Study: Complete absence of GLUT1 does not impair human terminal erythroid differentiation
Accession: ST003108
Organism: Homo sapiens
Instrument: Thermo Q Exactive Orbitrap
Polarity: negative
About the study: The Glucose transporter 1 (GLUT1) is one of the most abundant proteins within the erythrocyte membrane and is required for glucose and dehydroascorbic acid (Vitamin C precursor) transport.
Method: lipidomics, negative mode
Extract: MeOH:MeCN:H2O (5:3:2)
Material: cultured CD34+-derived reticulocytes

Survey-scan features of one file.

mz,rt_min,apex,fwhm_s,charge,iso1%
437.2086,2.24,1.7e4,12,-,-
582.2802,2.25,5.0e4,2,-,-
640.2652,2.25,3.0e4,2,-,-
700.3235,2.25,3.0e4,2,-,-
528.3094,2.25,2.7e4,4,-,-
439.3791,2.25,2.1e4,2,-,-
227.9894,2.25,1.7e4,7,-,-
241.1080,2.25,1.6e4,7,-,-
159.9382,2.25,1.6e4,7,-,-
266.1513,2.25,1.5e4,7,-,-
736.4039,2.25,1.3e4,5,-,-
421.2029,2.26,1.5e5,3,-,-
424.1774,2.26,1.5e5,3,1,20
136.0564,2.26,1.2e5,3,-,-
557.3355,2.26,8.3e4,3,-,-
267.2330,2.26,7.7e4,3,-,-
630.3414,2.26,6.8e4,3,-,-
429.2856,2.26,6.4e4,3,-,-
183.0110,2.26,6.3e4,3,-,-
409.2362,2.26,4.9e4,3,-,-
439.1252,2.26,3.5e4,2,-,-
311.2592,2.26,3.4e4,21,-,-
355.2855,2.26,3.4e4,5,-,-
313.2751,2.26,3.0e4,4,-,-
620.3207,2.26,2.9e4,3,-,-
267.0656,2.26,2.1e4,24,-,-
245.9031,2.26,1.7e4,8,-,-
283.1915,2.26,1.3e4,5,-,-
237.1857,2.26,1.3e4,5,-,-
513.3100,2.27,1.7e5,2,-,-
504.3095,2.27,9.5e4,2,-,-
606.3418,2.27,5.9e4,2,-,-
981.4871,2.27,2.7e4,3,-,-
660.3483,2.27,2.3e4,2,-,-
255.1349,2.27,2.0e4,20,-,-
652.3472,2.27,2.0e4,3,-,-
249.8918,2.27,1.9e4,4,-,-
1159.1668,2.27,1.7e4,5,-,-
397.2244,2.27,1.7e4,2,-,-
221.0663,2.27,1.6e4,9,-,-
288.1817,2.27,1.5e4,6,-,-
357.1920,2.27,1.4e4,6,-,-
153.8674,2.27,1.4e4,5,-,-
537.3223,2.27,6.2e4,2,1,43
465.3221,2.27,5.8e4,5,-,-
417.2108,2.27,5.6e4,5,-,-
594.3415,2.27,5.2e4,2,-,-
567.2967,2.27,4.7e4,3,-,-
319.2309,2.27,4.4e4,4,-,-
445.2957,2.27,4.3e4,2,-,-
285.2437,2.27,3.9e4,5,-,-
430.3538,2.27,2.6e4,4,-,-
599.3020,2.29,1.6e5,2,1,32
297.1859,2.29,9.1e4,3,-,-
572.3369,2.29,8.7e4,5,1,31
367.2315,2.29,2.8e4,5,-,-
764.4357,2.29,2.4e4,3,-,-
571.3487,2.29,2.3e4,4,-,-
150.0007,2.29,1.5e4,10,-,-
335.1505,2.30,1.9e5,3,-,-
476.2783,2.30,1.6e5,3,1,23
597.3434,2.30,1.3e5,4,1,34
313.2386,2.30,8.5e4,3,-,-
541.2597,2.30,7.0e4,4,-,-
321.2197,2.30,5.5e4,4,-,-
227.1072,2.30,5.3e4,4,-,-
305.2486,2.30,5.0e4,3,-,-
355.1952,2.30,4.8e4,3,-,-
726.4209,2.30,3.8e4,4,-,-
458.3487,2.31,2.0e5,3,-,-
1093.6134,2.31,8.7e4,4,1,70
524.3358,2.31,6.8e4,5,-,-
666.3631,2.31,5.4e4,5,-,-
535.3042,2.31,4.6e4,5,-,-
266.1034,2.31,3.7e4,3,-,-
875.1457,2.31,2.4e4,26,-,-
660.3379,2.31,2.2e4,3,-,-
255.2188,2.31,1.9e4,4,-,-
127.0500,2.31,1.5e4,5,-,-
635.3359,2.32,1.6e5,3,-,-
275.2379,2.32,1.5e5,3,-,-
759.3420,2.32,1.3e5,3,1,53
339.2903,2.32,9.7e4,4,1,21
274.1449,2.32,8.4e4,3,-,-
629.3694,2.32,7.0e4,3,-,-
525.3419,2.32,6.4e4,3,1,46
404.2571,2.32,5.0e4,9,-,-
637.3323,2.32,4.9e4,3,-,-
743.3806,2.32,4.8e4,3,-,-
734.3895,2.32,4.7e4,3,-,-
724.4050,2.32,3.6e4,3,-,-
889.5642,2.32,2.0e4,7,-,-
260.1656,2.32,1.6e4,4,-,-
202.9868,2.32,1.5e4,4,-,-
167.0704,2.32,1.4e4,17,-,-
351.2211,2.33,1.4e5,2,1,20
539.3380,2.33,1.0e5,3,-,-
1279.9981,2.33,3.8e4,2,-,-
692.4124,2.33,2.6e4,3,-,-
720.4452,2.33,2.4e4,3,-,-
628.3619,2.33,2.2e4,6,-,-
150.0549,2.33,1.5e4,4,-,-
664.4198,2.34,1.6e5,3,1,39
460.3432,2.34,1.0e5,3,-,-
740.4362,2.34,8.3e4,3,-,-
708.4098,2.34,6.3e4,3,1,40
392.2573,2.34,5.5e4,10,-,-
393.2639,2.34,3.8e4,4,-,-
712.3680,2.34,3.6e4,2,-,-
237.1131,2.34,2.6e4,6,-,-
202.0288,2.34,2.1e4,7,-,-
222.1246,2.34,1.6e4,5,-,-
457.3650,2.35,1.8e5,3,-,-
386.3277,2.35,1.7e5,2,1,24
696.3741,2.35,7.6e4,3,1,40
369.3122,2.35,5.5e4,2,-,-
402.3589,2.35,4.0e4,2,-,-
747.4328,2.35,3.9e4,2,-,-
726.3841,2.35,3.6e4,2,-,-
447.3117,2.35,3.5e4,3,-,-
694.3571,2.35,2.7e4,3,-,-
333.2437,2.35,1.6e4,3,-,-
785.4096,2.35,3.2e4,2,-,-
661.3467,2.35,2.9e4,4,-,-
634.3231,2.35,2.0e4,8,-,-
444.4058,2.36,1.1e5,3,1,27
670.3960,2.36,8.2e4,2,-,-
251.2015,2.36,6.6e4,5,-,-
571.3504,2.36,3.3e4,2,-,-
682.3571,2.36,2.1e4,3,-,-
557.3206,2.37,1.8e5,2,-,-
636.3502,2.37,1.6e5,3,1,33
520.3856,2.37,1.4e5,2,-,-
353.2157,2.37,1.3e5,3,-,-
638.3683,2.37,1.3e5,3,1,33
710.3888,2.37,1.3e5,3,1,40
540.3303,2.37,1.3e5,2,-,-
439.2735,2.37,1.0e5,2,-,-
640.2649,2.37,9.7e4,3,-,-
678.3627,2.37,9.7e4,3,-,-
484.3642,2.37,8.5e4,3,1,37
622.3724,2.37,6.4e4,2,-,-
483.2999,2.37,5.6e4,2,-,-
720.4085,2.37,2.8e4,11,-,-
241.1443,2.37,1.9e4,39,-,-
174.1127,2.37,1.8e4,9,-,-
425.3272,2.37,1.8e4,5,-,-
687.4114,2.38,2.0e5,4,1,42
239.2013,2.38,1.9e5,4,1,16
669.4015,2.38,1.4e5,3,-,-
736.4410,2.38,8.7e4,4,1,47
847.3942,2.38,7.3e4,3,1,47
301.1664,2.38,6.7e4,3,-,-
369.3010,2.38,4.7e4,6,-,-
732.3967,2.38,4.6e4,3,-,-
771.4438,2.38,4.5e4,4,-,-
490.3746,2.38,4.2e4,3,-,-
723.3899,2.38,3.4e4,2,-,-
270.2519,2.38,3.3e4,8,-,-
381.2470,2.38,3.2e4,5,-,-
139.0058,2.38,1.5e4,6,-,-
568.3256,2.39,2.2e5,3,1,28
729.3837,2.39,1.9e5,3,1,44
479.2833,2.39,1.7e5,3,-,-
536.2992,2.39,1.2e5,2,-,-
636.3879,2.39,1.2e5,3,-,-
610.3365,2.39,9.6e4,4,-,-
475.3206,2.39,9.5e4,2,-,-
681.3244,2.39,6.7e4,2,-,-
585.3645,2.39,4.5e4,3,-,-
574.3154,2.39,3.9e4,3,-,-
803.4372,2.39,3.9e4,3,-,-
644.3184,2.39,3.9e4,2,-,-
173.0809,2.39,2.7e4,31,-,-
301.2171,2.41,1.3e5,2,-,-
538.3147,2.41,1.3e5,2,-,-
264.1605,2.41,9.6e4,6,-,-
712.4410,2.41,7.7e4,2,-,-
666.3985,2.41,4.8e4,6,-,-
546.2810,2.41,4.7e4,3,-,-
479.3374,2.41,3.8e4,3,-,-
397.2237,2.41,3.5e4,4,-,-
632.3571,2.41,2.9e4,7,-,-
331.2642,2.41,2.8e4,4,-,-
171.0654,2.41,2.2e4,44,-,-
876.1468,2.41,1.5e4,5,-,-
682.3941,2.42,1.8e5,2,1,40
585.2626,2.42,1.5e5,2,-,-
283.1101,2.42,6.4e4,2,-,-
680.3782,2.42,5.9e4,4,-,-
596.3577,2.42,4.4e4,2,-,-
555.2904,2.42,3.6e4,5,-,-
519.3144,2.42,2.8e4,2,-,-
706.3934,2.42,2.5e4,6,-,-
532.3031,2.42,2.3e4,4,-,-
567.2955,2.42,2.0e4,7,-,-
506.3248,2.42,1.8e5,3,1,29
489.2601,2.42,9.6e4,2,-,-
317.1790,2.42,7.8e4,2,-,-
309.2048,2.42,6.9e4,2,-,-
561.3198,2.42,5.6e4,5,-,-
780.4677,2.42,4.2e4,3,-,-
193.0975,2.42,1.8e4,5,-,-
201.8584,2.42,1.6e4,3,-,-
736.4207,2.43,2.2e5,2,1,46
277.2171,2.43,1.9e5,3,1,19
365.2366,2.43,1.3e5,2,-,-
726.4569,2.43,1.2e5,3,1,62
443.3016,2.43,5.7e4,8,-,-
718.3943,2.43,4.6e4,6,-,-
748.4392,2.43,4.1e4,7,-,-
419.2804,2.44,1.6e5,3,1,26
608.3573,2.44,1.5e5,4,1,31
630.3778,2.44,1.1e5,3,1,28
648.3522,2.44,9.2e4,3,1,29
511.3043,2.44,8.0e4,3,-,-
680.4141,2.44,6.9e4,5,1,42
696.4097,2.44,6.8e4,2,-,-
706.4193,2.44,5.0e4,2,-,-
564.3308,2.44,3.2e4,5,-,-
349.2749,2.44,3.0e4,2,-,-
764.4723,2.44,2.3e4,4,-,-
599.3802,2.44,2.2e4,6,-,-
236.1050,2.46,7.9e4,4,-,-
662.3673,2.46,5.3e4,5,-,-
694.3941,2.46,4.2e4,3,-,-
725.3878,2.46,4.0e4,2,-,-
325.2750,2.46,3.5e4,17,-,-
538.3514,2.46,2.1e5,4,1,28
524.3511,2.46,1.5e5,3,-,-
1121.6452,2.46,1.4e5,4,1,55
576.3308,2.46,1.4e5,4,1,32
519.2271,2.46,1.4e5,2,1,36
619.1890,2.46,1.2e5,2,1,53
714.4704,2.46,1.2e5,3,-,-
224.0272,2.46,1.1e5,4,-,-
421.2962,2.46,1.1e5,3,-,-
191.1070,2.46,9.1e4,4,-,-
664.4200,2.46,8.6e4,7,1,44
225.0247,2.46,8.1e4,4,-,-
664.3471,2.46,6.0e4,3,-,-
249.1858,2.46,5.9e4,3,-,-
240.0582,2.46,4.4e4,4,-,-
710.4249,2.46,3.9e4,3,-,-
241.0563,2.46,3.6e4,5,-,-
803.4954,2.46,2.5e4,3,-,-
265.2172,2.46,2.2e4,3,-,-
646.3727,2.46,2.0e4,4,-,-
831.4000,2.47,1.9e5,3,1,59
543.2385,2.47,1.7e5,2,1,33
495.1827,2.47,1.5e5,2,1,38
644.2869,2.47,1.4e5,2,1,40
755.4497,2.47,1.2e5,3,1,54
624.3887,2.47,7.8e4,3,1,40
707.3944,2.47,6.8e4,4,-,-
466.3294,2.47,3.9e4,2,-,-
493.3531,2.47,3.9e4,3,-,-
159.9382,2.47,1.4e4,4,-,-
447.0642,2.48,1.3e5,3,1,38
437.2676,2.48,1.1e5,3,-,-
566.3473,2.48,7.8e4,3,-,-
494.3250,2.48,7.1e4,5,-,-
664.3831,2.48,6.8e4,7,1,40
225.0070,2.48,6.4e4,3,-,-
836.4813,2.48,5.4e4,3,-,-
347.1537,2.48,5.2e4,5,-,-
406.2728,2.48,5.2e4,18,-,-
592.3261,2.48,4.2e4,2,-,-
822.5505,2.48,4.0e4,3,-,-
673.3955,2.48,3.6e4,3,-,-
674.3686,2.48,2.6e4,3,-,-
211.9461,2.48,1.4e4,7,-,-
457.3173,2.49,1.7e5,3,1,25
526.2237,2.49,9.5e4,3,-,-
327.2539,2.49,8.6e4,3,-,-
694.4301,2.49,8.4e4,3,1,38
622.3726,2.49,4.3e4,5,-,-
613.3943,2.49,3.3e4,4,-,-
383.3169,2.49,3.2e4,3,-,-
535.3042,2.49,2.0e4,3,-,-
425.3272,2.49,1.8e4,4,-,-
150.0549,2.49,1.7e4,6,-,-
215.1647,2.49,1.6e4,4,-,-
638.4045,2.50,2.0e5,3,1,33
678.4353,2.50,1.5e5,3,1,41
419.2569,2.50,8.0e4,3,-,-
534.3199,2.50,6.0e4,3,-,-
397.2237,2.50,4.7e4,3,-,-
329.1908,2.50,3.5e4,2,-,-
602.3469,2.50,3.2e4,7,-,-
675.4106,2.50,2.9e4,2,-,-
746.4251,2.50,2.5e4,7,-,-
276.1607,2.50,2.3e4,4,-,-
892.5191,2.50,2.1e4,4,-,-
225.9262,2.50,1.7e4,10,-,-
632.1735,2.50,1.4e4,2,-,-
481.2996,2.51,8.8e4,6,1,27
306.1348,2.51,7.8e4,3,-,-
678.3993,2.51,5.5e4,11,1,42
501.3660,2.51,4.8e4,2,-,-
492.3450,2.51,4.4e4,2,-,-
219.1750,2.51,3.8e4,11,-,-
335.2209,2.51,2.8e4,3,-,-
853.5649,2.51,2.7e4,3,-,-
648.3881,2.51,2.7e4,11,-,-
498.3917,2.51,2.3e4,2,-,-
255.2272,2.51,2.1e4,5,-,-
466.2939,2.52,7.2e4,3,-,-
258.9006,2.52,3.6e4,22,-,-
722.4250,2.52,3.2e4,2,-,-
790.4514,2.52,2.7e4,2,-,-
820.4985,2.52,2.5e4,8,-,-
676.3841,2.52,1.9e4,4,-,-
594.3782,2.53,1.4e5,3,-,-
592.3623,2.53,1.3e5,3,1,34
690.3991,2.53,5.1e4,4,1,42
719.5134,2.53,5.0e4,2,-,-
554.3251,2.53,4.0e4,3,-,-
752.4362,2.53,4.0e4,2,-,-
720.4462,2.53,3.8e4,4,-,-
389.2702,2.53,3.0e4,3,-,-
700.3840,2.53,2.1e4,2,-,-
660.3885,2.53,1.7e4,3,-,-
431.3166,2.53,1.7e4,3,-,-
170.8323,2.53,1.6e4,7,-,-
795.4620,2.53,1.9e5,3,1,59
325.0786,2.53,1.0e5,3,-,-
504.3100,2.53,7.6e4,3,-,-
564.3675,2.53,5.8e4,6,-,-
552.3674,2.53,5.6e4,5,-,-
704.4145,2.53,4.3e4,3,-,-
689.3487,2.53,4.2e4,6,1,52
537.3590,2.53,4.2e4,2,-,-
461.2913,2.53,3.6e4,3,-,-
475.3401,2.53,3.3e4,3,-,-
758.4259,2.53,3.2e4,3,-,-
325.2861,2.54,2.0e5,2,-,-
486.3802,2.54,1.8e5,2,-,-
669.4015,2.54,1.6e5,3,1,49
388.2818,2.54,1.5e5,3,-,-
732.3966,2.54,1.1e5,3,1,48
560.3355,2.54,7.1e4,2,-,-
652.3838,2.54,6.8e4,3,-,-
432.3078,2.54,5.8e4,2,-,-
477.2651,2.54,5.0e4,2,-,-
341.3061,2.54,4.8e4,2,-,-
829.3841,2.54,4.6e4,3,-,-
371.2916,2.54,3.3e4,2,-,-
736.4406,2.54,3.3e4,2,-,-
651.3896,2.54,3.2e4,3,-,-
890.5054,2.54,2.7e4,8,-,-
796.4990,2.54,2.4e4,3,-,-
676.4177,2.54,1.9e4,5,-,-
221.1543,2.56,1.4e5,4,-,-
836.5665,2.56,1.3e5,4,1,54
220.1463,2.56,1.1e5,3,-,-
524.3513,2.56,9.0e4,2,-,-
909.5909,2.56,7.1e4,7,-,-
596.3940,2.56,6.0e4,2,-,-
507.3687,2.56,3.7e4,3,-,-
768.5030,2.56,3.2e4,2,-,-
702.3991,2.56,3.0e4,3,-,-
411.3478,2.56,2.5e4,4,-,-
399.3228,2.56,1.6e5,3,-,-
562.3518,2.56,1.1e5,3,-,-
575.3404,2.56,7.5e4,3,-,-
471.3325,2.56,5.3e4,3,-,-
747.3535,2.56,5.0e4,2,-,-
323.2205,2.56,4.2e4,3,-,-
628.3617,2.56,4.1e4,3,-,-
618.3781,2.56,3.2e4,4,-,-
953.5618,2.56,2.5e4,5,-,-
433.3322,2.57,2.2e5,3,1,30
606.3780,2.57,1.8e5,3,-,-
381.3374,2.57,1.0e5,5,-,-
478.2939,2.57,8.6e4,2,-,-
734.4612,2.57,6.0e4,4,-,-
365.2185,2.57,5.5e4,21,-,-
725.4275,2.57,4.2e4,9,-,-
291.1603,2.57,2.6e4,17,-,-
712.4420,2.58,1.9e5,3,-,-
717.3790,2.58,8.6e4,3,-,-
852.5606,2.58,7.1e4,3,-,-
634.3728,2.58,5.2e4,5,-,-
624.3893,2.58,4.9e4,5,-,-
862.5441,2.58,4.2e4,13,-,-
922.5664,2.58,3.3e4,8,-,-
463.2863,2.58,3.1e4,8,-,-
902.5396,2.58,2.6e4,7,-,-
558.3342,2.60,1.8e5,4,-,-
908.5870,2.60,1.4e5,7,-,-
548.4167,2.60,1.4e5,4,-,-
680.4151,2.60,1.4e5,4,-,-
371.0658,2.60,8.5e4,4,-,-
437.2676,2.60,8.0e4,2,-,-
632.3944,2.60,7.0e4,5,-,-
948.5815,2.60,4.3e4,6,-,-
565.3664,2.60,3.7e4,4,-,-
687.4096,2.60,3.2e4,5,-,-
951.5472,2.60,3.1e4,7,-,-
